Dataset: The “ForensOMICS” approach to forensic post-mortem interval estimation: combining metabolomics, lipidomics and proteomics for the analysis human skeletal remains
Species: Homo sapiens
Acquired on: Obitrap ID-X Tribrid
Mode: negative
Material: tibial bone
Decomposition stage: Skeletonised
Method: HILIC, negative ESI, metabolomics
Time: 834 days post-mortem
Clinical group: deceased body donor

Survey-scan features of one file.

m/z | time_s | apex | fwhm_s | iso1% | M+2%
472.399 | 391 | 6.1e4 | 5 | - | -
681.466 | 391 | 4.4e4 | 5 | - | -
907.668 | 391 | 3.9e4 | 6 | - | -
931.601 | 392 | 1.7e5 | 6 | 47 | -
985.684 | 392 | 1.1e5 | 5 | 50 | -
919.542 | 392 | 9.8e4 | 5 | 67 | 38
885.594 | 392 | 9.3e4 | 6 | 54 | -
855.536 | 392 | 8.9e4 | 7 | 37 | -
654.448 | 392 | 7.4e4 | 7 | - | -
495.282 | 392 | 7.0e4 | 6 | 35 | -
761.530 | 392 | 4.4e4 | 13 | - | -
915.629 | 392 | 4.3e4 | 8 | - | -
519.476 | 392 | 4.1e4 | 13 | - | -
481.460 | 392 | 3.7e4 | 6 | - | -
760.555 | 392 | 7.4e4 | 5 | - | -
727.498 | 392 | 3.6e4 | 5 | - | -
914.629 | 394 | 8.8e4 | 10 | - | -
833.611 | 394 | 6.6e4 | 6 | 41 | -
819.425 | 394 | 3.5e4 | 7 | - | -
451.377 | 395 | 1.3e5 | 6 | 26 | -
841.565 | 395 | 7.0e4 | 6 | 66 | -
646.467 | 395 | 3.7e4 | 5 | 50 | -
874.713 | 396 | 9.1e4 | 4 | 60 | -
661.468 | 396 | 4.9e4 | 5 | - | -
613.421 | 397 | 7.2e4 | 5 | - | -
640.440 | 397 | 6.9e4 | 5 | 35 | -
662.471 | 397 | 4.4e4 | 4 | - | -
737.427 | 397 | 9.5e4 | 5 | 59 | 21
743.525 | 397 | 3.8e4 | 4 | 52 | -
737.554 | 398 | 1.5e5 | 5 | 59 | -
779.587 | 398 | 4.5e4 | 6 | 48 | -
452.860 | 398 | 3.7e4 | 18 | - | -
614.425 | 398 | 3.5e4 | 8 | - | -
959.610 | 399 | 9.0e4 | 5 | 70 | 29
862.625 | 399 | 4.0e4 | 6 | - | -
458.877 | 399 | 3.6e4 | 52 | - | -
517.297 | 400 | 6.7e4 | 33 | - | -
625.465 | 400 | 5.4e4 | 5 | - | -
775.949 | 401 | 8.4e4 | 5 | 63 | -
702.541 | 401 | 6.9e4 | 6 | 39 | -
